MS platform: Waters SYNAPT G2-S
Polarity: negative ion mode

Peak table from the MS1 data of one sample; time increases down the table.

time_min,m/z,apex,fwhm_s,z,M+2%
4.66,167.050,5.1e2,28,-,-
4.66,352.021,4.6e2,25,-,-
4.66,566.889,4.3e2,30,-,-
4.66,333.502,3.7e2,25,-,-
4.66,549.256,3.2e2,4,-,-
4.66,253.580,3.2e2,14,-,-
4.68,433.209,2.3e3,4,1,-
4.68,508.224,1.4e3,13,-,-
4.68,208.053,1.1e3,26,-,-
4.68,333.033,6.1e2,20,-,-
4.68,333.579,4.4e2,16,-,-
4.68,253.553,3.2e2,21,-,-
4.70,267.161,5.2e3,5,-,-
4.70,419.099,2.4e3,5,-,-
4.70,333.567,4.1e2,9,-,-
4.71,263.129,2.8e3,5,-,-
4.71,219.139,1.2e3,4,-,-
4.71,331.118,4.4e2,4,-,-
4.73,261.114,5.6e3,6,-,-
4.73,563.179,1.7e3,5,1,-
4.73,514.236,1.5e3,8,1,-
4.73,243.103,1.5e3,6,-,-
4.73,282.135,1.1e3,7,-,-
4.73,184.098,8.3e2,6,-,-
4.73,247.059,8.0e2,4,-,-
4.73,217.124,6.8e2,4,-,-
4.73,201.113,6.4e2,6,-,-
4.73,462.968,5.1e2,13,-,-
4.73,333.669,4.1e2,24,-,-
4.73,365.035,4.0e2,22,-,-
4.73,253.072,3.7e2,6,-,-
4.73,612.201,3.5e2,12,-,-
4.73,137.097,3.4e2,4,-,-
4.75,262.112,3.9e3,34,1,7
4.75,361.151,3.4e3,5,1,-
4.75,387.203,2.3e3,6,-,-
4.75,199.097,9.6e2,7,-,-
4.75,475.090,9.1e2,8,-,-
4.75,215.002,9.0e2,25,-,-
4.75,333.710,4.4e2,10,-,-
4.75,256.057,4.3e2,22,-,-
4.75,238.108,4.0e2,9,-,-
4.75,385.114,3.8e2,6,-,-
4.75,333.338,3.3e2,10,-,-
4.75,333.155,3.1e2,9,3,-
4.76,351.019,1.8e3,34,-,-
4.76,383.172,1.3e3,6,1,-
4.76,389.146,1.3e3,7,-,-
4.76,363.166,1.3e3,5,-,-
4.76,256.156,7.5e2,6,-,-
4.76,365.029,5.6e2,16,-,-
4.76,400.995,3.4e2,18,-,-
4.76,213.113,3.3e2,7,-,-
4.79,198.114,1.9e3,5,-,-
4.79,265.145,6.2e2,6,-,-
4.79,405.178,5.9e2,9,-,-
4.79,373.150,4.1e2,8,-,-
4.81,447.132,6.3e2,6,-,-
4.81,278.880,5.3e2,14,-,-
4.81,376.145,5.2e2,21,-,-
4.81,271.155,3.4e2,12,-,-
4.81,260.873,3.2e2,8,-,-
4.81,421.160,3.1e2,5,-,-
4.83,385.188,4.2e3,6,1,-
4.83,361.188,2.1e3,6,1,-
4.83,377.197,1.0e3,5,1,-
4.83,695.179,7.0e2,31,-,-
4.83,255.161,5.2e2,7,-,-
4.83,343.088,5.1e2,4,-,-
4.83,505.138,4.4e2,8,-,-
4.83,333.715,4.2e2,6,-,-
4.83,333.631,4.2e2,15,-,-
4.83,461.112,4.0e2,5,-,-
4.83,253.144,3.8e2,5,-,-
4.84,347.171,3.0e3,5,1,-
4.84,488.161,2.5e3,5,1,-
4.84,586.131,6.1e2,5,-,-
4.84,333.607,4.8e2,8,-,-
4.84,337.124,3.9e2,7,-,-
4.86,186.113,3.8e3,5,1,-
4.86,359.118,9.2e2,5,-,-
4.86,267.159,5.6e2,4,-,-
4.86,306.063,4.5e2,4,-,-
4.86,301.148,4.4e2,5,-,-
4.88,321.155,9.3e2,8,1,-
4.88,254.140,7.5e2,8,-,-
4.88,285.171,7.4e2,5,-,-
4.88,284.150,6.4e2,6,-,-
4.88,347.208,3.8e2,6,-,-
4.88,579.262,3.3e2,5,-,-
4.88,333.613,3.2e2,7,-,-
4.90,433.209,5.6e3,5,1,-
4.90,242.140,1.2e3,5,-,-
4.90,457.144,1.2e3,4,-,-
4.90,210.077,9.7e2,5,-,-
4.90,367.013,9.5e2,15,-,-
4.90,509.105,8.8e2,5,-,-
4.90,515.119,8.1e2,4,-,-
4.90,359.171,7.2e2,16,-,-
4.90,524.067,7.0e2,5,-,-
4.90,384.025,6.5e2,5,-,-
4.90,531.178,6.4e2,5,-,-
4.90,179.056,5.3e2,4,-,-
4.90,395.172,5.1e2,7,-,-
4.90,315.102,5.1e2,13,-,-
4.90,511.053,4.6e2,34,-,-
4.90,503.150,4.3e2,4,-,-
4.90,474.126,4.0e2,4,-,-
4.90,281.104,3.7e2,7,-,-
4.90,287.055,3.5e2,5,-,-
4.90,403.197,3.2e2,7,-,-
4.91,441.175,4.1e3,5,1,-
4.91,425.182,2.9e3,6,1,-
4.91,769.363,2.3e3,4,1,-
4.91,729.185,1.1e3,5,1,-
4.91,471.156,8.2e2,4,-,-
4.91,439.162,8.1e2,4,-,-
4.91,607.073,6.6e2,4,-,-
4.91,613.089,6.5e2,5,-,-
4.91,409.164,5.4e2,5,-,-
4.91,391.198,5.1e2,9,-,-
4.91,333.034,4.2e2,17,-,-
4.91,291.091,4.0e2,23,-,-
4.91,119.035,3.7e2,4,-,-
4.91,555.113,3.2e2,10,-,-
4.93,323.162,1.9e3,6,-,-
4.93,219.139,1.1e3,6,-,-
4.93,405.214,9.4e2,5,-,-
4.93,377.183,6.2e2,5,-,-
4.93,134.894,5.8e2,15,-,-
4.93,299.058,4.2e2,6,-,-
4.93,419.194,4.0e2,4,-,-
4.93,262.092,3.9e2,10,-,-
4.93,215.130,3.7e2,7,-,-
4.95,273.171,9.5e2,6,-,-
4.95,196.885,3.7e2,19,-,-
4.95,421.160,3.5e2,5,-,-
4.98,240.124,2.6e3,6,-,-
4.98,444.189,8.4e2,6,-,-
4.98,510.044,4.9e2,18,-,-
4.98,204.067,4.7e2,6,-,-
4.99,361.151,3.1e3,6,-,-
4.99,429.214,2.4e3,7,1,-
4.99,349.976,8.2e2,8,-,-
4.99,288.128,6.9e2,5,-,-
4.99,356.995,6.2e2,4,-,-
4.99,432.980,5.6e2,4,-,-
4.99,417.214,5.1e2,11,-,-
4.99,137.097,4.1e2,8,-,-
4.99,350.983,4.1e2,4,-,-
4.99,213.040,3.2e2,16,-,-
5.01,199.097,5.4e3,6,1,-
5.01,221.079,4.6e3,4,-,-
5.01,211.043,3.6e3,24,-,-
5.01,283.061,3.5e3,43,-,-
5.01,223.061,2.3e3,4,-,-
5.01,319.047,2.2e3,6,-,-
5.01,443.068,1.9e3,6,1,-
5.01,341.030,9.3e2,4,-,-
5.01,365.017,8.8e2,18,-,-
5.01,437.152,5.2e2,5,-,-
5.01,237.053,5.1e2,4,-,-
5.01,545.203,5.0e2,4,-,-
5.01,179.071,4.9e2,5,-,-
5.01,238.892,4.6e2,36,-,-
5.01,245.044,4.2e2,5,-,-
5.01,357.006,4.1e2,6,-,-
5.01,483.057,3.6e2,5,-,-
5.01,163.039,3.4e2,11,-,-
5.01,135.081,3.3e2,4,-,-
5.03,260.096,5.8e3,34,-,-
5.03,461.074,3.6e3,8,1,-
5.03,385.187,3.6e3,5,1,-
5.03,268.156,3.0e3,5,1,-
5.03,433.209,9.6e2,5,-,-
5.03,483.107,6.8e2,6,1,-
5.03,203.070,6.5e2,6,-,-
5.03,221.118,6.1e2,7,-,-
5.03,421.115,5.3e2,24,-,-
5.03,391.105,5.0e2,10,-,-
5.04,457.078,2.3e3,6,1,-
5.04,456.158,2.2e3,17,1,10
5.04,215.108,2.0e3,5,-,-
5.04,379.043,8.6e2,6,1,-
5.04,197.118,5.9e2,11,-,-
5.04,555.049,4.1e2,7,-,-
5.06,335.023,3.1e3,9,-,-
5.06,243.124,1.4e3,11,1,51
5.06,227.108,9.5e2,4,-,-
5.06,281.045,7.4e2,6,-,-
5.06,286.166,6.3e2,6,-,-
5.06,495.190,3.9e2,4,-,-
5.06,410.151,3.8e2,7,-,-
5.06,269.138,3.6e2,6,-,-
5.06,407.194,3.6e2,6,-,-
5.06,541.034,3.6e2,11,-,-
5.06,425.145,3.6e2,4,-,-
5.08,284.151,2.4e3,5,1,-
5.08,364.022,1.9e3,44,-,-
5.08,409.150,8.2e2,5,-,-
5.08,393.160,7.2e2,6,-,-
5.08,507.116,7.1e2,6,-,-
5.08,240.043,4.8e2,33,-,-
5.08,270.830,4.2e2,33,-,-
5.08,485.136,3.5e2,5,-,-
5.10,381.102,1.2e3,16,-,-
5.10,376.105,7.8e2,6,-,-
5.10,364.144,7.2e2,23,-,-
5.10,197.082,7.1e2,4,-,-
5.10,320.155,6.9e2,6,-,-
5.10,212.047,5.7e2,17,-,-
5.10,285.134,4.6e2,5,-,-
5.10,522.240,4.1e2,6,-,-
5.10,271.155,4.0e2,8,-,-
5.10,554.123,3.8e2,16,1,-
5.10,332.118,3.4e2,10,-,-
5.11,268.038,1.5e3,37,-,-
5.11,509.041,1.4e3,57,-,-
5.11,180.912,1.3e3,27,-,-
5.11,323.136,1.3e3,5,-,-
5.11,288.182,1.1e3,5,-,-
5.11,387.113,7.1e2,6,-,-
5.11,373.096,6.1e2,5,-,-
5.11,261.007,5.2e2,40,-,-
5.11,152.917,4.5e2,28,-,-
5.11,352.826,4.2e2,16,-,-
5.11,276.087,3.7e2,5,-,-
5.11,206.082,3.6e2,7,-,-
5.11,521.131,3.3e2,6,-,-
5.13,347.207,4.4e2,6,-,-
5.13,306.136,3.8e2,6,-,-
5.16,266.140,4.2e3,5,-,-
5.16,247.839,6.5e2,71,-,-
5.16,289.166,5.7e2,7,-,-
5.16,386.090,4.9e2,5,-,-
5.16,345.157,4.9e2,6,-,-
5.16,381.155,4.5e2,7,-,-
5.16,201.113,4.2e2,6,-,-
5.16,425.183,3.7e2,8,-,-
5.18,265.145,1.2e3,10,-,-
5.18,486.183,3.7e2,12,-,-
5.18,333.157,3.4e2,6,-,-
5.19,305.064,4.8e2,8,-,-
5.21,379.144,2.5e3,9,1,-
5.21,361.188,2.1e3,5,1,-
5.21,448.220,1.4e3,5,1,-
5.21,451.161,8.8e2,7,1,-
5.21,193.036,7.9e2,14,-,-
5.21,284.065,7.0e2,31,-,-
5.21,323.079,6.5e2,4,-,-
5.21,254.857,5.7e2,29,-,-
5.21,240.126,5.3e2,5,-,-
5.21,157.123,4.3e2,4,-,-
5.23,452.197,3.1e3,5,1,-
5.23,199.098,2.1e3,6,1,-
5.23,503.122,1.7e3,6,1,-
5.23,451.158,1.0e3,8,1,-
5.23,581.149,9.2e2,5,-,-
5.23,365.016,7.0e2,9,1,52
5.23,550.166,5.8e2,4,1,-
5.23,603.130,4.0e2,4,-,-
5.23,347.211,3.7e2,20,-,-
5.23,477.141,3.4e2,6,-,-
5.24,196.098,4.1e2,15,-,-
5.24,440.168,3.8e2,6,-,-
5.24,222.077,3.1e2,4,-,-
5.26,391.198,1.7e3,6,1,-
5.26,475.091,1.2e3,8,1,-
5.26,157.087,1.1e3,5,-,-
5.26,200.129,7.3e2,5,-,-
5.26,320.154,6.5e2,6,-,-
5.26,395.175,6.0e2,10,-,-
5.26,443.194,5.7e2,5,-,-
5.26,232.875,5.4e2,24,-,-
5.26,316.047,4.1e2,5,-,-
5.26,404.185,3.3e2,12,-,-
5.26,371.171,3.3e2,6,-,-
5.28,399.166,4.6e2,3,-,-
5.28,429.179,3.9e2,19,-,-
5.28,130.966,3.8e2,54,-,-
5.28,487.089,3.6e2,5,-,-
5.30,284.151,2.5e3,6,1,-
5.30,355.141,2.4e3,5,-,-
5.30,334.134,9.7e2,7,-,-
5.30,232.995,5.7e2,37,-,-
5.30,269.140,4.9e2,5,-,-
5.31,435.224,1.1e3,5,-,-
5.31,373.187,1.1e3,7,1,-
5.31,527.037,4.1e2,8,-,-
5.31,248.900,4.0e2,26,-,-
5.31,286.166,3.9e2,6,-,-
5.31,351.013,3.9e2,15,-,-
5.34,473.146,2.6e3,6,1,-
5.34,256.156,2.3e3,5,-,-
5.34,383.045,1.5e3,24,-,-
5.34,245.140,1.4e3,5,-,-
5.34,429.214,1.1e3,9,-,-
5.34,571.114,7.4e2,5,-,-
5.34,243.124,5.2e2,6,-,-
5.34,299.187,3.2e2,7,-,-
5.36,339.110,1.4e3,6,1,-
5.36,270.135,1.1e3,7,-,-
5.36,282.134,4.6e2,5,-,-
5.36,360.186,4.4e2,10,-,-
5.38,266.140,3.2e3,5,-,-
5.38,263.130,8.4e2,10,-,-
5.38,495.056,5.5e2,6,-,-
5.39,473.074,5.5e3,6,1,-
5.39,297.041,2.6e3,6,1,-
5.39,306.064,1.4e3,5,-,-
5.39,571.043,9.2e2,8,1,-
5.39,375.168,7.2e2,7,-,-
5.39,593.026,7.1e2,6,-,-
5.39,431.230,5.8e2,11,-,-
5.39,254.102,4.7e2,6,-,-
5.39,286.043,4.2e2,6,-,-
5.39,142.124,4.2e2,4,-,-
5.39,384.048,3.4e2,34,-,-
5.41,433.116,3.5e3,5,1,-
5.41,273.077,3.0e3,6,1,-
5.41,547.079,1.8e3,5,1,-
5.41,569.061,9.7e2,6,-,-
5.41,471.093,9.0e2,5,-,-
5.41,323.079,6.3e2,4,-,-
5.41,345.157,5.2e2,9,-,-
5.41,200.010,4.8e2,27,-,-
5.41,316.072,4.6e2,5,-,-
5.41,243.160,4.2e2,8,-,-
5.41,186.929,3.8e2,30,-,-
5.43,299.056,5.9e2,10,-,-
5.43,447.129,5.8e2,5,-,-
5.43,513.187,3.9e2,7,-,-
5.44,323.199,9.0e2,4,-,-
5.44,116.928,6.2e2,50,-,-
5.44,260.874,4.3e2,39,-,-
5.44,395.031,3.6e2,34,-,-
5.46,201.113,4.1e3,6,-,-
5.46,439.162,3.2e3,7,1,11
5.46,364.998,2.1e3,30,-,-
5.46,224.047,1.2e3,7,-,-
5.46,225.055,1.1e3,8,-,-
5.46,223.040,1.1e3,6,-,-
5.46,209.060,1.0e3,6,-,-
5.46,195.046,8.5e2,7,-,-
5.46,360.112,7.0e2,14,1,-
5.46,240.124,5.6e2,5,-,-
5.46,461.147,4.5e2,5,-,-
5.46,208.052,4.5e2,6,-,-
5.48,319.047,2.8e3,6,-,-
5.48,473.147,2.1e3,6,1,-
5.48,341.029,1.4e3,5,-,-
5.48,237.053,1.2e3,5,-,-
5.48,283.050,1.1e3,6,-,-
5.48,349.977,9.1e2,5,-,-
5.48,137.097,8.4e2,6,-,-
5.48,285.171,7.9e2,6,-,-
5.48,459.136,6.3e2,5,-,-
5.48,321.041,5.5e2,6,-,-
5.48,452.115,4.0e2,4,-,-
5.48,559.118,3.4e2,9,-,-
5.50,356.996,1.3e3,7,-,-
5.50,229.018,9.7e2,27,-,-
5.50,119.050,8.1e2,24,-,-
5.50,299.023,7.0e2,6,-,-
5.50,369.117,4.4e2,9,-,-
5.50,254.145,3.2e2,10,-,-
5.52,527.085,1.4e3,6,-,-
5.52,149.024,1.1e3,6,-,-
5.52,377.182,7.7e2,6,-,-
5.52,351.051,6.1e2,5,-,-
5.54,410.129,3.8e3,8,1,-
5.54,387.167,1.6e3,6,1,-
5.54,272.150,1.1e3,5,-,-
5.54,366.001,3.9e2,25,-,-
5.54,362.147,3.3e2,6,-,-
5.54,396.180,3.2e2,6,-,-
5.56,243.125,5.0e3,5,1,-
5.56,199.135,1.0e3,5,-,-
5.56,415.200,4.4e2,5,-,-
5.56,468.930,3.2e2,14,-,-
5.58,459.236,3.0e3,5,-,-
5.58,395.172,2.0e3,8,1,-
5.58,259.098,6.6e2,4,-,-
5.58,268.155,6.6e2,9,-,-
5.58,577.253,5.8e2,8,-,-
5.58,282.136,4.9e2,4,-,-
5.58,379.141,4.1e2,12,-,-
5.58,265.107,4.0e2,11,-,-
5.58,349.088,3.5e2,10,-,-
5.58,295.156,3.2e2,10,-,-
5.58,403.198,3.2e2,7,-,-
5.59,116.035,3.0e3,5,-,-
5.59,459.095,3.0e3,5,1,-
5.59,281.140,2.2e3,23,-,-
5.59,270.135,1.3e3,4,-,-
5.59,362.089,1.2e3,4,-,-
5.59,310.128,8.4e2,4,-,-
5.59,214.145,7.0e2,6,-,-
5.59,336.016,5.7e2,20,-,-
5.59,421.081,5.2e2,4,-,-
